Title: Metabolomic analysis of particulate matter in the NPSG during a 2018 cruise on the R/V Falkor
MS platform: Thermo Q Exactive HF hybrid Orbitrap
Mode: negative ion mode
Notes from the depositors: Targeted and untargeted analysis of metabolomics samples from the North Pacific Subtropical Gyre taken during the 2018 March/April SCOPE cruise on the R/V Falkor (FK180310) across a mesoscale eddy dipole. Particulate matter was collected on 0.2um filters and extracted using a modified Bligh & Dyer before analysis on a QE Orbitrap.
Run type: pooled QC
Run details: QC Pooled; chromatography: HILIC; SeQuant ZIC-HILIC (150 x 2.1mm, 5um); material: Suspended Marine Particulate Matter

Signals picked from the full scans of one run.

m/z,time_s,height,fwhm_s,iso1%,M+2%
247.119,170,1.0e5,7,-,-
96.984,170,8.4e4,6,-,-
96.959,171,2.3e5,27,-,-
115.039,171,1.3e5,34,-,-
80.011,171,1.2e5,10,-,-
209.045,171,8.9e4,9,-,-
61.027,172,3.1e5,65,-,-
293.176,172,2.5e5,42,-,-
303.145,173,1.7e5,23,-,-
235.082,173,9.8e4,9,-,-
157.015,174,1.8e5,28,-,-
124.990,175,5.1e5,18,-,-
60.974,175,1.6e5,6,-,-
61.009,175,1.4e5,9,-,-
136.051,176,5.2e5,7,-,-
147.067,176,5.1e5,8,-,-
163.062,176,5.0e5,6,-,-
123.055,176,4.8e5,6,-,-
108.056,176,4.8e5,5,-,-
173.082,176,3.7e5,9,-,-
122.035,176,3.6e5,7,-,-
95.024,176,3.0e5,9,-,-
90.009,176,2.8e5,4,-,-
93.008,176,2.4e5,6,-,-
150.030,176,1.7e5,8,-,-
78.918,176,1.5e5,12,-,-
97.039,176,1.5e5,11,-,-
149.046,176,1.4e5,11,-,-
273.098,176,1.3e5,18,-,-
249.098,176,1.3e5,7,-,-
130.040,176,5.2e5,5,-,-
118.040,176,4.8e5,6,-,-
133.051,176,4.6e5,8,-,-
157.051,176,3.8e5,5,-,-
159.067,176,3.6e5,8,-,-
96.056,176,1.8e5,19,-,-
135.067,176,1.5e5,10,-,-
275.150,176,9.0e4,6,-,-
61.036,177,2.8e5,38,-,-
164.082,177,1.2e5,4,-,-
241.108,177,1.0e5,13,-,-
128.034,177,8.2e4,10,-,-
92.024,178,5.0e5,6,-,-
75.993,181,1.5e5,50,-,-
257.103,181,1.4e5,17,-,-
125.899,181,1.1e5,19,-,-
101.023,181,1.1e5,17,-,-
562.874,183,2.0e5,50,-,-
63.999,183,1.8e5,6,-,-
201.113,183,1.2e5,20,-,-
61.004,184,2.6e5,13,-,-
149.994,184,1.8e5,24,-,-
105.935,184,1.7e5,29,-,-
305.124,184,1.1e5,11,-,-
60.974,185,2.0e5,19,-,-
391.198,185,1.3e5,18,-,-
114.018,185,1.0e5,4,-,-
171.067,186,5.6e5,5,-,-
107.043,186,5.0e5,6,-,-
61.017,186,3.3e5,21,-,-
89.013,186,1.8e5,10,-,-
155.070,186,1.7e5,31,-,-
137.939,187,1.3e5,20,-,-
96.984,187,9.3e4,9,-,-
289.129,188,4.7e5,261,-,-
229.108,188,1.2e5,39,-,-
275.150,188,1.2e5,10,-,-
185.154,188,1.1e5,18,-,-
158.007,188,1.0e5,11,-,-
235.082,188,9.4e4,9,-,-
128.034,188,1.1e5,14,-,-
560.876,189,3.9e5,26,-,-
61.009,189,1.7e5,20,-,-
80.011,189,1.1e5,16,-,-
191.092,192,1.4e5,22,-,-
80.916,192,1.1e5,7,-,-
227.129,192,1.0e5,5,-,-
201.113,193,1.4e5,19,-,-
187.061,193,1.2e5,17,-,-
186.113,193,1.0e5,7,-,-
75.008,194,1.9e5,17,-,-
315.145,194,1.5e5,8,-,-
307.140,194,1.3e5,10,-,-
277.166,194,1.0e5,5,-,-
428.837,194,8.6e4,7,-,-
151.039,194,8.4e4,6,-,-
135.055,195,1.2e5,9,-,-
108.056,196,2.1e5,10,-,-
90.009,196,1.6e5,8,-,-
60.957,197,2.4e5,14,-,-
375.203,197,1.1e5,9,-,-
199.097,197,9.6e4,7,-,-
227.320,198,2.4e5,80,-,-
93.008,198,1.4e5,14,-,-
227.201,198,1.2e5,18,-,-
65.013,199,5.6e5,7,-,-
82.029,199,5.2e5,4,-,-
81.045,199,4.9e5,4,-,-
123.055,199,4.8e5,5,-,-
65.997,199,4.6e5,13,-,-
111.055,199,4.3e5,4,-,-
150.066,199,4.2e5,15,-,-
134.035,199,3.7e5,8,-,-
118.040,199,3.5e5,9,-,-
66.009,199,2.9e5,11,-,-
108.019,199,2.0e5,6,-,-
111.019,199,1.6e5,19,-,-
111.044,199,1.4e5,9,-,-
152.046,199,1.4e5,9,-,-
113.034,199,1.3e5,5,-,-
146.071,199,2.0e5,14,-,-
165.077,199,1.3e5,8,-,-
196.910,200,3.2e5,15,-,-
80.916,200,1.6e5,29,-,-
60.974,200,1.6e5,15,-,-
229.144,200,1.1e5,12,-,-
60.870,201,5.5e5,19,-,-
126.904,201,1.3e5,14,-,-
303.145,201,1.1e5,6,-,-
173.957,201,1.0e5,10,-,-
102.055,201,9.1e4,12,-,-
331.177,202,1.2e5,6,-,-
172.976,202,9.3e4,10,-,-
169.069,204,1.0e5,6,-,-
165.019,204,8.3e4,6,-,-
61.009,205,1.7e5,38,-,-
186.113,205,1.1e5,4,-,-
108.056,208,5.2e5,5,-,-
185.154,208,1.5e5,38,-,-
61.002,209,3.2e5,7,-,-
305.124,209,1.4e5,18,-,-
80.964,210,3.7e5,23,-,-
273.135,210,3.5e5,48,-,-
97.065,211,2.1e5,95,-,-
257.103,211,1.3e5,28,-,-
227.092,211,1.0e5,11,-,-
60.957,212,3.0e5,9,-,-
138.019,212,7.7e4,6,-,-
105.045,213,4.9e5,7,-,-
157.051,213,4.8e5,4,-,-
130.040,213,4.4e5,7,-,-
118.040,213,4.3e5,7,-,-
171.067,213,4.3e5,6,-,-
148.051,213,4.1e5,6,-,-
134.035,213,3.6e5,15,-,-
159.066,213,3.4e5,8,-,-
133.051,213,3.3e5,8,-,-
147.067,213,3.0e5,6,-,-
137.035,213,3.0e5,22,-,-
150.066,213,2.9e5,8,-,-
144.056,213,2.4e5,4,-,-
146.071,213,2.3e5,6,-,-
96.056,213,2.2e5,8,-,-
187.061,213,1.9e5,7,-,-
227.321,213,1.9e5,18,-,-
99.019,213,1.8e5,28,-,-
93.045,213,1.5e5,24,-,-
146.035,213,1.1e5,4,-,-
161.046,213,1.1e5,11,-,-
205.072,213,9.9e4,11,-,-
136.051,214,5.6e5,8,-,-
123.055,214,4.8e5,8,-,-
107.024,214,4.8e5,6,-,-
122.035,214,4.4e5,6,-,-
111.055,214,4.3e5,10,-,-
186.078,214,4.2e5,8,-,-
163.062,214,3.9e5,9,-,-
110.035,214,3.6e5,10,-,-
124.051,214,3.3e5,7,-,-
175.061,214,2.7e5,7,-,-
189.077,214,2.4e5,6,-,-
97.040,214,1.8e5,21,-,-
100.039,214,1.7e5,68,-,-
113.060,214,1.3e5,19,-,-
213.073,214,1.3e5,20,-,-
128.034,214,1.1e5,11,-,-
229.108,215,7.9e4,5,-,-
247.119,216,1.2e5,19,-,-
287.114,216,1.1e5,10,-,-
347.172,217,1.8e5,15,-,-
154.946,218,4.5e5,100,-,-
60.957,218,3.1e5,41,-,-
307.140,218,1.4e5,5,-,-
137.940,218,1.2e5,33,-,-
305.124,219,1.3e5,6,-,-
60.974,220,1.7e5,25,-,-
249.098,220,1.2e5,10,-,-
331.177,220,1.2e5,6,-,-
96.984,220,1.1e5,6,-,-
113.060,221,1.6e5,10,-,-
277.166,221,1.2e5,8,-,-
78.918,221,1.1e5,14,-,-
117.091,221,1.0e5,6,-,-
235.082,222,1.2e5,12,-,-
187.097,223,2.0e5,74,-,-
271.119,223,2.0e5,10,-,-
227.129,223,1.2e5,25,-,-
301.166,223,8.9e4,9,-,-
180.957,223,2.2e5,28,-,-
61.010,223,1.8e5,21,-,-
